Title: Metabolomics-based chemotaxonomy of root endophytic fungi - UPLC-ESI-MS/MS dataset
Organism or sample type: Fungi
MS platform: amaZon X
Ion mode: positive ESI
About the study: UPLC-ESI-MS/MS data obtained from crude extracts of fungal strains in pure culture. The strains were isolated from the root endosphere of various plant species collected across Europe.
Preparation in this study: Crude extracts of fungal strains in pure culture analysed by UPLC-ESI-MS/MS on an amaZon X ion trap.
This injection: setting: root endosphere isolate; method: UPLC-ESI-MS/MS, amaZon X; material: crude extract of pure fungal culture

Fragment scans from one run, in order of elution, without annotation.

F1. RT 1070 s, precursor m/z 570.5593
```text
221.050 ... 5
271.129 ... 5
283.228 ... 4
307.246 ... 4
309.230 ... 4
327.174 ... 7
371.215 ... 100
372.257 ... 20
425.247 ... 4
525.437 ... 5
535.401 ... 4
547.308 ... 4
548.203 ... 4
549.237 ... 5
551.185 ... 4
552.361 ... 10
552.793 ... 8
553.333 ... 82
554.344 ... 20
555.304 ... 8
560.608 ... 7
561.315 ... 5
```

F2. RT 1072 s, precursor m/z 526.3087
```text
221.110 ... 4
239.053 ... 5
283.098 ... 8
283.265 ... 4
297.309 ... 4
315.172 ... 7
327.152 ... 71
328.224 ... 9
362.240 ... 4
376.669 ... 4
489.275 ... 4
503.178 ... 4
504.200 ... 5
505.073 ... 5
506.474 ... 4
507.195 ... 5
507.444 ... 11
508.421 ... 11
509.328 ... 100
510.054 ... 7
510.334 ... 21
515.363 ... 4
```

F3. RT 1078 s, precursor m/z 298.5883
```text
133.132 ... 64
180.040 ... 100
184.208 ... 44
185.920 ... 58
191.180 ... 42
192.056 ... 34
227.928 ... 51
240.178 ... 41
250.894 ... 41
255.303 ... 45
255.806 ... 41
258.772 ... 43
268.887 ... 38
273.753 ... 100
275.810 ... 55
276.924 ... 42
277.719 ... 45
278.900 ... 48
279.252 ... 57
280.044 ... 89
281.033 ... 48
293.199 ... 56
```

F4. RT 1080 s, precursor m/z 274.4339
```text
102.121 ... 7
106.129 ... 22
202.174 ... 10
205.032 ... 5
212.023 ... 5
231.178 ... 9
232.132 ... 14
244.196 ... 5
246.803 ... 5
249.784 ... 13
251.748 ... 11
252.774 ... 4
253.762 ... 7
254.231 ... 58
254.935 ... 5
255.240 ... 12
256.252 ... 100
256.994 ... 11
257.216 ... 9
259.240 ... 8
263.178 ... 7
272.805 ... 11
```

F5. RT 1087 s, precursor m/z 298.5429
```text
146.147 ... 13
180.059 ... 31
183.928 ... 9
184.168 ... 7
185.973 ... 39
187.003 ... 24
206.872 ... 7
238.076 ... 16
250.809 ... 10
255.892 ... 17
263.035 ... 8
270.194 ... 8
273.723 ... 23
275.893 ... 16
277.770 ... 12
279.111 ... 22
279.317 ... 9
280.038 ... 100
281.082 ... 35
282.334 ... 7
291.997 ... 8
294.341 ... 17
```

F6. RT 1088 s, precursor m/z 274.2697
```text
102.108 ... 15
106.078 ... 29
109.053 ... 19
139.990 ... 12
144.085 ... 70
173.084 ... 16
182.960 ... 11
188.178 ... 11
212.208 ... 11
214.928 ... 10
230.928 ... 22
244.210 ... 14
245.243 ... 15
248.772 ... 21
249.851 ... 39
254.206 ... 100
255.279 ... 28
256.226 ... 49
257.001 ... 15
258.928 ... 18
261.750 ... 10
269.772 ... 17
```

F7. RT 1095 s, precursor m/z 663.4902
```text
283.226 ... 6
495.242 ... 34
496.230 ... 17
543.341 ... 100
544.234 ... 15
544.425 ... 13
545.368 ... 9
549.233 ... 7
551.235 ... 64
551.395 ... 8
551.797 ... 7
552.238 ... 21
559.245 ... 6
564.671 ... 9
583.251 ... 10
607.324 ... 70
608.334 ... 33
616.539 ... 9
617.510 ... 11
618.444 ... 6
635.370 ... 7
647.272 ... 7
```

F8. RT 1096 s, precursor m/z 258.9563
```text
108.990 ... 10
157.990 ... 10
165.928 ... 8
171.991 ... 15
173.959 ... 66
174.131 ... 13
175.053 ... 11
186.991 ... 16
212.980 ... 10
216.926 ... 31
230.196 ... 19
233.888 ... 17
235.813 ... 100
237.116 ... 8
237.866 ... 12
238.824 ... 9
239.103 ... 10
239.829 ... 18
240.052 ... 47
240.820 ... 13
241.212 ... 10
241.763 ... 44
```

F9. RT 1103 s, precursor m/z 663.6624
```text
336.053 ... 7
495.250 ... 25
496.232 ... 10
497.422 ... 8
515.603 ... 5
543.359 ... 100
544.403 ... 29
545.423 ... 5
546.004 ... 5
551.275 ... 44
552.278 ... 24
553.383 ... 5
564.617 ... 9
570.051 ... 5
585.334 ... 4
590.521 ... 6
597.494 ... 4
604.525 ... 6
607.255 ... 77
608.325 ... 20
616.417 ... 7
648.649 ... 7
```

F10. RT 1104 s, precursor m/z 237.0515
```text
108.120 ... 2
118.048 ... 100
135.933 ... 1
149.955 ... 7
160.178 ... 1
172.116 ... 2
175.835 ... 1
176.153 ... 2
176.987 ... 5
177.843 ... 5
195.022 ... 18
206.958 ... 2
216.958 ... 10
217.857 ... 5
218.053 ... 2
218.954 ... 6
220.017 ... 2
234.953 ... 1
```

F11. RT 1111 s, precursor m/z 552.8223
```text
359.909 ... 11
361.867 ... 100
362.886 ... 15
471.672 ... 11
473.055 ... 12
474.959 ... 13
490.963 ... 14
491.326 ... 10
491.872 ... 15
492.418 ... 14
492.758 ... 14
493.237 ... 10
493.764 ... 13
494.519 ... 11
495.194 ... 9
495.606 ... 7
496.539 ... 8
499.168 ... 7
522.756 ... 10
523.208 ... 18
523.635 ... 17
530.480 ... 7
```

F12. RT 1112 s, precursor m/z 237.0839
```text
107.935 ... 3
108.105 ... 2
118.051 ... 100
119.153 ... 3
133.053 ... 2
149.994 ... 13
157.084 ... 2
173.022 ... 2
175.014 ... 2
176.179 ... 3
177.040 ... 9
177.873 ... 2
195.035 ... 21
203.960 ... 1
216.924 ... 5
217.278 ... 2
217.994 ... 7
219.036 ... 4
220.061 ... 2
233.772 ... 1
234.857 ... 2
```

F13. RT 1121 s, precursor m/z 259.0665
```text
117.115 ... 6
173.969 ... 50
199.918 ... 17
200.991 ... 21
207.096 ... 18
211.960 ... 5
213.003 ... 22
216.975 ... 27
230.830 ... 11
231.740 ... 5
233.837 ... 10
235.166 ... 8
235.810 ... 100
236.815 ... 13
237.120 ... 11
238.834 ... 9
240.216 ... 6
241.162 ... 10
241.865 ... 55
242.249 ... 11
243.896 ... 15
251.085 ... 6
```

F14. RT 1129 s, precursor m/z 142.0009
```text
114.010 ... 9
115.035 ... 100
128.020 ... 33
```

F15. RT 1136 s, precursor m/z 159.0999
```text
106.074 ... 10
112.964 ... 24
113.128 ... 20
114.975 ... 68
126.897 ... 9
134.053 ... 18
136.012 ... 35
138.947 ... 12
139.949 ... 47
141.023 ... 13
141.972 ... 100
149.966 ... 57
```

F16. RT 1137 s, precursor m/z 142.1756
```text
112.116 ... 100
114.022 ... 94
115.143 ... 33
128.948 ... 8
```

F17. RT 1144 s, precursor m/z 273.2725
```text
123.053 ... 3
144.077 ... 100
145.127 ... 36
157.021 ... 3
178.893 ... 3
186.896 ... 10
189.070 ... 10
215.958 ... 4
226.223 ... 26
230.917 ... 1
237.018 ... 4
248.865 ... 10
253.740 ... 17
256.037 ... 23
257.111 ... 3
264.772 ... 17
```

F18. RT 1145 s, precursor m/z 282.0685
```text
111.080 ... 8
120.996 ... 8
123.115 ... 5
127.990 ... 5
163.116 ... 10
177.137 ... 8
180.037 ... 35
205.098 ... 100
205.965 ... 15
206.142 ... 13
219.909 ... 7
221.003 ... 6
231.069 ... 27
235.047 ... 18
245.250 ... 7
246.084 ... 5
247.112 ... 16
259.817 ... 8
263.057 ... 34
264.110 ... 14
265.196 ... 24
266.118 ... 6
```

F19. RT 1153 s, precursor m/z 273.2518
```text
143.981 ... 39
144.171 ... 22
144.959 ... 16
147.178 ... 18
159.147 ... 14
168.084 ... 47
197.079 ... 6
217.084 ... 13
226.115 ... 15
227.147 ... 23
228.207 ... 6
230.949 ... 100
240.929 ... 8
248.741 ... 7
250.797 ... 6
253.803 ... 33
255.020 ... 7
255.897 ... 8
256.211 ... 17
266.741 ... 9
268.865 ... 16
271.739 ... 6
```

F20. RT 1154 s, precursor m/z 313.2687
```text
117.084 ... 22
131.084 ... 38
145.144 ... 19
161.021 ... 32
163.104 ... 86
173.209 ... 24
219.166 ... 65
219.964 ... 53
229.178 ... 47
238.178 ... 100
238.928 ... 30
253.147 ... 28
257.116 ... 87
265.928 ... 18
267.866 ... 37
275.334 ... 23
284.084 ... 19
291.865 ... 20
293.053 ... 25
294.178 ... 21
294.825 ... 94
310.813 ... 42
```

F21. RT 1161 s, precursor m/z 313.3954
```text
127.151 ... 42
135.091 ... 32
165.084 ... 30
180.178 ... 56
190.994 ... 47
200.147 ... 59
202.959 ... 41
211.147 ... 33
221.022 ... 45
239.158 ... 56
257.148 ... 57
259.084 ... 48
268.303 ... 27
283.741 ... 65
284.272 ... 100
294.273 ... 72
295.210 ... 59
297.111 ... 70
299.710 ... 57
301.741 ... 92
308.879 ... 28
309.796 ... 83
```

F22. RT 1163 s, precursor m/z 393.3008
```text
161.190 ... 11
185.106 ... 15
187.154 ... 10
199.106 ... 12
201.178 ... 10
227.053 ... 9
251.208 ... 20
251.959 ... 10
267.001 ... 11
267.241 ... 9
268.135 ... 100
269.174 ... 30
279.931 ... 13
295.991 ... 8
327.178 ... 10
335.303 ... 11
336.196 ... 12
373.273 ... 18
375.158 ... 11
381.772 ... 9
386.835 ... 10
391.678 ... 8
```

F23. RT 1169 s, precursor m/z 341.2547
```text
109.053 ... 40
114.095 ... 27
132.022 ... 53
137.116 ... 28
149.040 ... 56
184.115 ... 29
200.116 ... 40
218.053 ... 29
247.224 ... 59
258.116 ... 25
265.179 ... 56
283.178 ... 35
294.741 ... 36
299.904 ... 51
313.928 ... 31
315.210 ... 26
318.746 ... 33
321.330 ... 100
323.678 ... 26
324.803 ... 30
326.085 ... 25
328.054 ... 44
```

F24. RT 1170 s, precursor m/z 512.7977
```text
239.084 ... 41
333.803 ... 24
418.241 ... 46
434.232 ... 24
435.835 ... 26
474.741 ... 29
475.121 ... 23
476.147 ... 37
482.554 ... 29
485.749 ... 40
485.991 ... 61
491.868 ... 26
493.042 ... 39
494.547 ... 53
495.011 ... 100
495.305 ... 42
495.762 ... 90
496.672 ... 27
503.517 ... 41
504.084 ... 41
505.522 ... 31
506.009 ... 35
```
